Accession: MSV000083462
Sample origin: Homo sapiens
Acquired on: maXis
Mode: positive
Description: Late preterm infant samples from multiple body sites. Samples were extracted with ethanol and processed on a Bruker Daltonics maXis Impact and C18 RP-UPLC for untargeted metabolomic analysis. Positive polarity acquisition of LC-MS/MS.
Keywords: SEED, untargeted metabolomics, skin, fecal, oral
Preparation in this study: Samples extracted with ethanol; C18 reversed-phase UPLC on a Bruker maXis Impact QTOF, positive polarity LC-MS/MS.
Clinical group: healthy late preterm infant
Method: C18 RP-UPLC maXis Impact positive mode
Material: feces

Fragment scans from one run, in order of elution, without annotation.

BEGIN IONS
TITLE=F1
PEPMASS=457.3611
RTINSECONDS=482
133.1032 4
135.1190 4
175.1497 5
193.1605 4
215.1450 4
403.3430 4
421.3509 34
422.3542 13
437.3461 15
438.3473 4
439.3596 13
440.3662 4
455.3576 100
457.3556 57
END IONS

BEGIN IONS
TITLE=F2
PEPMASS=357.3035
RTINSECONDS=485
69.0723 20
81.0717 39
83.0870 40
93.0712 34
95.0871 71
97.1021 43
107.0870 39
109.1027 56
121.1024 100
135.1180 93
149.1350 60
247.2444 63
265.2553 88
339.2927 48
END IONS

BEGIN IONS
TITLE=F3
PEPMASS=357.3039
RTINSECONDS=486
81.0715 33
83.0877 34
93.0714 23
95.0872 75
97.1025 47
107.0875 31
109.1025 57
111.1182 20
121.1028 93
135.1185 100
149.1346 42
247.2431 71
265.2550 75
339.2916 42
END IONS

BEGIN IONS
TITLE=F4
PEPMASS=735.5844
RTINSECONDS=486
184.0755 5
244.1541 2
376.2784 12
376.7801 6
377.2805 2
379.2864 100
380.2898 24
381.2923 3
END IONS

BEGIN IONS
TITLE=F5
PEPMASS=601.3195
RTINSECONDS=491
179.0699 10
259.0371 12
315.1013 33
316.1057 5
443.1839 3
471.1829 8
499.2496 9
500.2520 2
501.2620 4
527.2464 14
528.2513 5
545.2559 14
546.2584 5
601.3193 100
END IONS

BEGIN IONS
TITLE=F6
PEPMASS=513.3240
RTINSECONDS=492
231.1222 3
510.2949 3
511.3646 15
513.3265 100
END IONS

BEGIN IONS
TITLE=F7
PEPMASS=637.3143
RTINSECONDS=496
147.1180 7
239.0490 3
295.1134 2
337.0270 25
338.0312 3
393.0907 36
394.0949 6
469.1227 5
525.1869 29
526.1904 8
581.2502 100
582.2537 32
583.2553 6
637.3137 39
END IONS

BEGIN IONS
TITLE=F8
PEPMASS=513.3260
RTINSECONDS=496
309.2764 2
345.2116 2
363.2296 2
510.2970 2
511.3614 12
513.3249 100
END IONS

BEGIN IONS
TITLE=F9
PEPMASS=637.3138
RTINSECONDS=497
147.1184 9
239.0502 4
295.1125 3
337.0277 30
338.0291 3
393.0905 40
394.0937 6
469.1223 5
525.1861 33
526.1892 8
581.2507 100
582.2528 32
583.2567 6
637.3144 36
END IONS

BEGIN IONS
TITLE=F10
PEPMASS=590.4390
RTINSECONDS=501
87.0468 12
99.0819 8
104.1095 7
117.0926 26
157.1245 6
175.1342 16
180.9911 14
184.0773 9
379.2123 9
397.2269 8
411.3622 11
587.0610 6
587.4191 100
588.4252 46
END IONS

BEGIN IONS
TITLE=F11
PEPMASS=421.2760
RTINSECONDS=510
95.0866 19
98.9852 26
107.0850 11
123.1193 9
137.0635 10
152.9958 31
155.0117 100
162.9804 22
179.1081 9
180.9894 59
198.9988 10
END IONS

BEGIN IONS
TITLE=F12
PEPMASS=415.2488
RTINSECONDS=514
145.0994 6
159.1195 7
309.2797 16
415.2486 100
END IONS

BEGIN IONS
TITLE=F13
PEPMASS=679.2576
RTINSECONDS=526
282.2798 1
337.1068 59
338.1111 11
339.1100 3
365.0648 2
365.1398 100
366.1425 23
367.1443 2
498.4521 2
637.3165 1
676.4794 1
676.9491 2
677.3704 2
677.4424 4
END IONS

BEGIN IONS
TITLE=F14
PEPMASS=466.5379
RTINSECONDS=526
242.2865 2
368.3539 5
463.3022 2
466.5389 100
END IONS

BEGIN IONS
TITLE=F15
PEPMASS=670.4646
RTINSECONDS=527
117.0925 3
157.1087 2
175.1330 3
186.1267 1
313.2060 1
331.2136 2
389.2517 3
447.3000 2
505.3465 2
563.3804 2
621.4258 2
667.4213 1
667.5081 3
670.4651 100
END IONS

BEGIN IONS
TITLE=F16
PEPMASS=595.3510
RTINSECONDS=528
95.0850 1
261.1341 1
465.2146 4
483.2296 1
521.2757 1
537.2705 1
539.2877 12
540.2901 4
592.3718 1
592.4154 1
593.3357 8
593.3978 2
593.4498 2
595.3517 100
END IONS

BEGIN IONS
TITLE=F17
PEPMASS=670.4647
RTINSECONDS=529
117.0925 2
175.1346 2
233.1770 2
313.1999 1
389.2558 3
407.2096 3
447.2971 2
505.3447 3
563.3853 1
621.4219 2
667.4595 2
667.5153 2
668.5310 1
670.4651 100
END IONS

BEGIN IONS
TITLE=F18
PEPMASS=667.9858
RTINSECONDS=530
99.0825 44
115.0764 46
117.0912 41
175.1351 80
331.2164 27
389.2538 48
407.2079 33
429.2822 29
447.2970 56
505.3376 60
563.3795 35
621.4261 28
665.3928 30
665.5049 100
END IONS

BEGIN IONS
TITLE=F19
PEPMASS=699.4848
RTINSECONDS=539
117.0905 4
157.1034 3
175.1348 3
186.1279 2
233.1724 3
313.2004 2
389.2524 3
447.2931 3
505.3372 2
563.3814 3
679.4568 2
696.4708 2
697.4758 3
699.4846 100
END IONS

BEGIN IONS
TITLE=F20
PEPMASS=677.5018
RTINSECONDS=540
87.0457 20
99.0812 12
108.0882 17
115.0747 15
117.0922 26
157.1226 13
175.1334 20
233.1772 11
291.2185 7
337.1071 59
338.1114 10
365.1386 100
366.1393 15
675.4761 16
END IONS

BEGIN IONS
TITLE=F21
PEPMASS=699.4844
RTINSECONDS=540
117.0916 6
157.1026 3
175.1357 4
186.1252 2
313.1944 2
331.2123 3
389.2537 5
447.2938 5
505.3365 5
563.3744 3
621.4241 3
679.4697 2
696.4644 3
699.4847 100
END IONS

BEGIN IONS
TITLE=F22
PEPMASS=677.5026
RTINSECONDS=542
87.0450 7
99.0817 6
108.0874 6
115.0756 5
117.0923 13
137.1074 3
157.1242 7
175.1357 9
337.1076 47
338.1111 10
365.1389 100
366.1397 12
674.4723 3
675.4508 9
END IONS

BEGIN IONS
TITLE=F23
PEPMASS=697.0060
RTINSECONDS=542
115.0770 20
117.0916 72
175.1341 29
186.1262 20
233.1766 27
389.2535 52
447.2964 39
505.3437 39
563.3765 35
621.4224 26
679.4604 25
693.4614 100
694.4632 50
695.4645 37
END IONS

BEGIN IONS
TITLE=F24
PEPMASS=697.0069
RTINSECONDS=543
115.0766 70
117.0905 51
175.1329 77
186.1253 39
233.1760 58
321.0621 35
389.2492 64
447.3016 79
505.3386 56
563.3769 34
679.4698 52
693.4581 100
694.4669 88
695.4614 85
END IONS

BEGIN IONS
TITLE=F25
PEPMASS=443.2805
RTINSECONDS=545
95.0855 2
109.1029 2
121.0998 2
135.1180 3
149.0981 2
163.1476 2
233.1538 2
287.2074 2
389.1722 2
422.3479 2
427.3624 2
440.3636 41
441.3582 14
443.2802 100
END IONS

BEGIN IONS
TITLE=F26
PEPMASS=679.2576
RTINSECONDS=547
87.0449 2
117.0906 2
144.0801 1
157.1247 2
243.0978 4
321.0646 1
337.1069 55
338.1104 10
365.1380 100
366.1422 26
367.1342 2
676.4517 3
677.4566 8
END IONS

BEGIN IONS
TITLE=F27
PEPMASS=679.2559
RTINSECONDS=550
87.0466 2
163.0766 3
303.3071 2
321.3205 2
337.1074 40
338.1110 9
338.3433 12
339.3453 5
365.1385 100
366.1416 16
367.1447 3
676.4658 2
677.3927 2
677.4879 3
END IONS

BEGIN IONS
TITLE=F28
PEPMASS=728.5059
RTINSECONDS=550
117.0916 5
157.1049 2
175.1339 2
184.0750 7
215.1508 1
389.2525 3
447.2946 5
505.3395 3
563.3843 3
621.4265 3
679.4743 2
724.9733 2
725.4929 3
728.5068 100
END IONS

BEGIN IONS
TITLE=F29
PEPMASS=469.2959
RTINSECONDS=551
466.5391 100
467.3645 4
467.4122 2
467.4746 2
467.5422 47
469.2966 74
END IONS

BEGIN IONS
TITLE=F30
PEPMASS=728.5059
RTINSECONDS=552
117.0921 4
157.1043 2
175.1364 3
184.0746 4
186.1235 3
233.1760 2
389.2548 5
447.2956 3
505.3370 4
563.3812 3
621.4274 3
679.4660 2
725.4860 2
728.5068 100
END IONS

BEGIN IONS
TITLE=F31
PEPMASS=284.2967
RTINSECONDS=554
69.0743 1
70.0662 6
81.0716 1
83.0863 4
84.0826 7
95.0859 1
98.0964 4
116.9741 2
196.9728 1
198.9737 1
238.8867 1
266.2867 12
267.2892 4
284.2969 100
END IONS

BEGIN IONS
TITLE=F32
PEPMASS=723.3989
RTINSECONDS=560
115.0755 3
387.2321 3
593.2571 4
593.3257 5
611.2694 5
621.3297 7
667.3340 20
668.3327 6
683.2397 6
684.2510 2
720.4698 4
721.4148 20
721.4936 7
723.3991 100
END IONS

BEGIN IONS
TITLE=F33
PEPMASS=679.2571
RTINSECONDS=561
184.0723 5
185.0791 1
243.0967 2
337.0311 2
337.1062 48
338.1096 9
365.1379 100
366.1406 21
367.1436 4
675.5302 1
676.4661 1
676.5314 1
677.4764 4
END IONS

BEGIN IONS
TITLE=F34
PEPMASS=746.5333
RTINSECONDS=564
117.0921 100
157.1042 31
157.1243 39
175.1336 61
186.1249 25
233.1772 31
313.2005 34
389.2537 59
447.2954 70
505.3390 57
563.3799 41
621.4241 39
679.4630 30
737.5065 30
END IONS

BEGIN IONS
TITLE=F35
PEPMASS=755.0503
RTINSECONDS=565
117.0921 100
157.1221 36
175.1330 76
184.0750 95
186.1252 48
233.1749 45
313.2013 39
389.2525 76
390.2562 36
447.2944 79
505.3404 67
563.3839 65
621.4244 54
679.4695 46
END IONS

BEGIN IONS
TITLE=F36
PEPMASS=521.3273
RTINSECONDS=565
149.1347 3
261.1465 3
315.2337 3
385.3164 4
399.1883 4
429.3771 3
444.3089 2
466.3406 6
466.8409 5
467.3393 4
518.3821 4
519.3195 3
519.4081 11
521.3271 100
END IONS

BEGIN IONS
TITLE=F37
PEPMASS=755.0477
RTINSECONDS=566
117.0913 82
157.1037 31
175.1344 95
184.0741 100
186.1259 59
233.1754 45
331.2098 38
389.2527 57
447.2959 92
505.3369 80
563.3796 75
621.4196 46
622.4268 33
679.4677 44
END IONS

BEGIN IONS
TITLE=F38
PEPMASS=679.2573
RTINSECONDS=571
184.0770 3
243.1009 1
337.1074 54
338.1089 9
339.1183 1
365.0282 1
365.0687 3
365.1384 100
366.1413 23
367.1389 4
675.4982 1
677.4764 2
677.5316 4
END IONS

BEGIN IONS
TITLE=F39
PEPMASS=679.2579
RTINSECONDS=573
133.0861 1
184.0753 2
337.1062 51
338.1097 13
339.1108 2
365.0657 3
365.1380 100
366.1422 27
367.1445 3
464.2893 1
495.4982 2
676.4825 2
677.4558 4
677.5150 4
END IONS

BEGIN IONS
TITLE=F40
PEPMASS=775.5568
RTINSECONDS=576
117.0917 100
157.1040 26
157.1231 32
175.1337 75
186.1245 37
233.1751 44
331.2105 32
389.2520 56
447.2958 54
505.3394 52
563.3820 54
621.4205 39
679.4713 43
737.5081 30
END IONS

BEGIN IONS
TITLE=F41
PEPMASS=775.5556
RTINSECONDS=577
115.0762 51
117.0914 100
157.1042 43
157.1230 39
175.1337 86
186.1247 42
233.1756 46
389.2518 77
447.2936 80
505.3364 54
563.3804 57
621.4243 69
679.4642 60
737.5086 39
END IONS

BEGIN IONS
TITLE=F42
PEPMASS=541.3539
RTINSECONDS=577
539.4301 13
541.3531 100
END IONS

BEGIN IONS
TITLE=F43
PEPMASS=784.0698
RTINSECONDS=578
117.0918 88
157.1058 46
157.1232 44
175.1344 76
233.1757 57
337.1061 100
389.2527 81
447.2957 99
471.3094 99
505.3386 96
563.3792 82
621.4185 75
679.4649 63
737.5104 64
END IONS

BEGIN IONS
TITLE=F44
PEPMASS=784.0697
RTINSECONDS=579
117.0913 100
157.1047 48
157.1225 39
175.1340 94
184.0738 45
186.1250 47
233.1758 44
389.2542 73
447.2954 80
505.3393 71
563.3831 60
621.4210 67
679.4642 58
737.5059 39
END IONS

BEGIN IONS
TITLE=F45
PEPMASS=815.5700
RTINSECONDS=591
117.0916 5
157.1227 3
175.1337 5
186.1250 4
233.1742 3
389.2548 4
447.2945 6
505.3372 5
563.3795 5
621.4224 5
679.4630 4
737.5081 4
795.5525 3
815.5678 100
END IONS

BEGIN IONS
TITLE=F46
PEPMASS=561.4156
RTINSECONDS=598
137.1328 2
161.1347 2
249.1130 2
262.2533 5
275.1242 3
279.2328 3
282.2787 3
389.2562 2
559.3964 6
559.4354 5
559.4806 3
561.4153 100
END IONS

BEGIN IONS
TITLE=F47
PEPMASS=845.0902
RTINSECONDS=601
117.0900 5
157.1228 3
175.1333 5
313.2003 3
389.2514 6
447.2947 6
505.3336 6
563.3809 5
621.4209 8
679.4626 5
737.5057 5
795.5427 3
843.5831 7
845.0912 100
END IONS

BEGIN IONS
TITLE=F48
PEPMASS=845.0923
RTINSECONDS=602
117.0909 5
157.1049 3
175.1332 5
186.1248 5
331.2118 4
389.2526 5
447.2925 6
505.3368 9
563.3771 6
621.4238 6
679.4630 5
737.5092 6
843.5836 12
845.0896 100
END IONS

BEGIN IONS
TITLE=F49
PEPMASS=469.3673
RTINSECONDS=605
180.9941 4
203.0685 100
204.0714 14
221.0804 15
466.4526 5
466.5359 62
467.4070 6
467.5389 20
469.3679 74
END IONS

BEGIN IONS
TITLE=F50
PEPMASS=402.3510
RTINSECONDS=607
121.0654 6
136.0524 43
137.0391 8
137.0601 100
138.0677 32
150.0681 19
151.0739 7
163.0783 7
177.0918 80
178.0957 8
192.1144 6
399.3093 13
400.3133 19
402.3513 56
END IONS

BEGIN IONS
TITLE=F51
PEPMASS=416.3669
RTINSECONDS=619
122.0712 3
123.0810 3
149.0951 2
150.0683 25
151.0756 100
152.0813 19
153.0839 2
163.0764 2
164.0831 2
177.0914 6
191.1075 20
192.1111 3
205.1218 2
416.3662 35
END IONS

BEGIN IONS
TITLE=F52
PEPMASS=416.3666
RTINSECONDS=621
122.0731 5
123.0800 3
135.0801 2
150.0680 24
151.0757 100
152.0810 15
163.0754 1
164.0836 3
165.0905 1
177.0918 5
191.1070 20
192.1108 3
205.1237 1
416.3672 26
END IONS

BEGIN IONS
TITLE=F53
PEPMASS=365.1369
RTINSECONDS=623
88.0759 3
365.1376 100
END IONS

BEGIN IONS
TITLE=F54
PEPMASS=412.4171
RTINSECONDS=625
83.0861 7
97.1012 18
109.1006 7
111.1168 6
114.0913 7
122.0719 6
135.1170 12
150.0673 18
151.0764 100
163.0755 6
177.0922 15
191.1085 21
394.4068 8
412.4134 9
END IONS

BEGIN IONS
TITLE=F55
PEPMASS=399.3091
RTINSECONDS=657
93.0701 9
95.0860 9
109.1034 14
119.0871 10
121.1005 11
133.1007 11
135.1176 8
147.1177 24
161.1322 32
175.1502 13
396.4227 31
397.3850 8
397.4220 14
399.3099 100
END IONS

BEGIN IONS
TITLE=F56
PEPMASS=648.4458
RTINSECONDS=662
174.0737 10
232.1097 8
249.0608 7
261.1362 6
263.2349 9
335.1548 7
337.1055 32
337.1676 8
337.2756 31
389.2488 8
447.2913 7
599.5046 9
621.4251 9
648.4463 100
END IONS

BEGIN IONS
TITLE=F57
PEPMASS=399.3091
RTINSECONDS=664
109.1035 8
115.9617 8
116.9725 7
133.9737 8
175.1461 7
396.4240 18
397.3381 6
397.4257 24
399.3096 100
END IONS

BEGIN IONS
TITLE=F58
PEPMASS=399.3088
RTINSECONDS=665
93.0708 6
133.9761 5
161.1369 5
396.4225 12
397.4232 7
399.3106 100
END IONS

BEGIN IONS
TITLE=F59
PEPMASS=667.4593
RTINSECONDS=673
117.0919 5
331.2075 4
380.2467 4
380.7483 5
389.2532 8
409.2639 6
438.2903 7
447.2917 9
467.3099 6
496.3369 4
505.3317 5
563.3770 6
621.4188 6
667.4603 100
END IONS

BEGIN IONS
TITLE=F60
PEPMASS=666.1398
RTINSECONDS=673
174.0721 50
313.2025 64
331.2137 43
389.2513 72
409.2599 64
409.7732 46
438.2908 100
438.7960 42
447.2957 80
467.3083 62
496.3334 60
505.3377 79
563.3789 77
621.4208 67
END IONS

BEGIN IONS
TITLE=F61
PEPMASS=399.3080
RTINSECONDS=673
115.9626 11
117.9612 4
396.4207 5
399.3094 100
END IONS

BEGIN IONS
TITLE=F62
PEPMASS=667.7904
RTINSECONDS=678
117.0902 4
186.1231 5
389.2504 8
409.2681 11
440.2070 5
447.2968 6
467.3153 4
495.2616 6
496.2717 8
505.3345 7
552.3345 9
563.3803 5
621.4225 7
667.7928 100
END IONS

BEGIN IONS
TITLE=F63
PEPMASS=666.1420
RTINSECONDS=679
389.2543 20
438.2915 12
439.2063 29
447.2974 21
467.3106 17
495.2672 100
496.2737 42
505.3380 12
551.3309 64
552.3346 42
607.3947 43
608.3998 27
662.5414 16
663.4556 23
END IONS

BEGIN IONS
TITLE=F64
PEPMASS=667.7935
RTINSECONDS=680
157.1048 5
175.1317 5
232.1152 5
380.2474 7
389.2501 6
409.2775 5
438.2883 10
439.2069 5
447.2945 9
495.2704 5
496.2697 5
552.3245 5
621.4244 6
667.7944 100
END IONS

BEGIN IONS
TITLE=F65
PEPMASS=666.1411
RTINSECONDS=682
117.0911 29
313.1965 25
371.2467 27
389.2513 29
438.7909 33
447.2931 43
495.2632 100
496.2692 29
505.3415 42
551.3298 55
607.3986 32
608.3959 30
662.5401 33
663.4552 26
END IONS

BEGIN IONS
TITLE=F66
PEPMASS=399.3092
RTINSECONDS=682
95.0876 6
115.9645 6
116.9729 5
352.6791 13
399.3089 100
END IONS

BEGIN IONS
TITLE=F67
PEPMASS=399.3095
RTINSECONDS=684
109.1016 5
115.9644 11
116.9719 5
133.9722 5
147.1177 5
399.3090 100
END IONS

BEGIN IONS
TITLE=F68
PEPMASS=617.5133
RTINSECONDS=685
289.9438 4
331.9561 7
337.1667 4
351.9604 5
393.9698 10
413.9781 10
415.9727 10
455.9871 12
457.9874 4
475.9988 17
477.9901 27
540.0082 81
558.0170 29
617.5130 100
END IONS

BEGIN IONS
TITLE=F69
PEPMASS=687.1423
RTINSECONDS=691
117.0899 5
409.2736 8
438.2929 6
447.2949 4
467.3159 8
496.3391 5
505.3366 5
525.3481 6
554.8806 5
563.3659 4
564.3824 5
621.4185 5
679.4643 10
687.1415 100
END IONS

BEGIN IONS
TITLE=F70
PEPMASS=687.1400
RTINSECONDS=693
117.0925 4
233.1750 3
380.2485 7
389.2553 4
409.2687 3
438.2852 9
447.2993 6
467.3076 5
496.8107 4
505.3335 7
563.3820 3
621.4242 5
679.4565 5
687.1415 100
END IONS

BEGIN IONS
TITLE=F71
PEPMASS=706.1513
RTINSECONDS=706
365.1375 94
366.1411 14
380.2491 9
389.2564 10
409.2719 12
409.7665 6
438.7836 6
447.2930 12
467.3128 13
525.3513 10
554.3795 6
621.4233 10
679.4564 7
706.1525 100
END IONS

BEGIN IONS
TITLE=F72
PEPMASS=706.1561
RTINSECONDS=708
117.0910 7
233.1762 4
365.1357 54
366.1397 9
389.2531 4
438.2925 6
438.7926 4
447.2941 7
467.3071 6
467.8181 5
505.3326 5
621.4274 6
679.4586 5
706.1524 100
END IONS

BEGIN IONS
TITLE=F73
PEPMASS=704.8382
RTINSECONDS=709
117.0917 17
365.1360 100
366.1398 24
371.2428 16
380.2451 24
409.2677 20
438.2903 17
438.7976 16
467.3143 29
496.3255 16
505.3310 26
525.3509 13
563.3826 24
621.4258 26
END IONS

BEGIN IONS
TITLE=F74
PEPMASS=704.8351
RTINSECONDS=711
117.0917 21
186.1225 24
365.1354 100
366.1438 27
380.2518 20
389.2498 23
438.2886 35
447.2965 35
467.3028 18
496.3319 31
505.3384 36
554.3618 15
563.3746 19
679.4669 16
END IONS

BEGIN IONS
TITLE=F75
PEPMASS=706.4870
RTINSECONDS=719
117.0910 4
313.1961 3
365.1352 24
366.1411 4
380.2468 5
389.2494 4
409.2694 5
438.2843 5
447.2920 4
467.3049 6
505.3355 4
621.4150 4
679.4628 5
706.4881 100
END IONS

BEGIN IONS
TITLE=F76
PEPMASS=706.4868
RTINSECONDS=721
117.0909 4
365.1361 41
366.1409 8
380.2462 4
389.2486 5
409.2693 7
438.2891 6
447.2898 6
467.3073 6
496.8260 4
505.3292 4
563.3735 4
679.4625 5
706.4858 100
END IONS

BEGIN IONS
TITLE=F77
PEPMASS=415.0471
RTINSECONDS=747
105.0336 28
149.0596 100
150.0629 10
150.9839 9
168.9941 4
194.9721 4
195.0111 8
212.9831 14
220.9881 3
230.9976 5
239.0021 15
265.0153 5
283.0269 22
284.0282 5
END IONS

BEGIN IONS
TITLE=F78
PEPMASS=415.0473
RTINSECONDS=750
105.0349 39
149.0595 100
150.0634 10
150.9837 15
164.9897 5
168.9962 8
195.0079 7
212.9846 11
220.9864 5
230.9946 6
238.9998 12
265.0173 7
283.0266 22
284.0269 5
END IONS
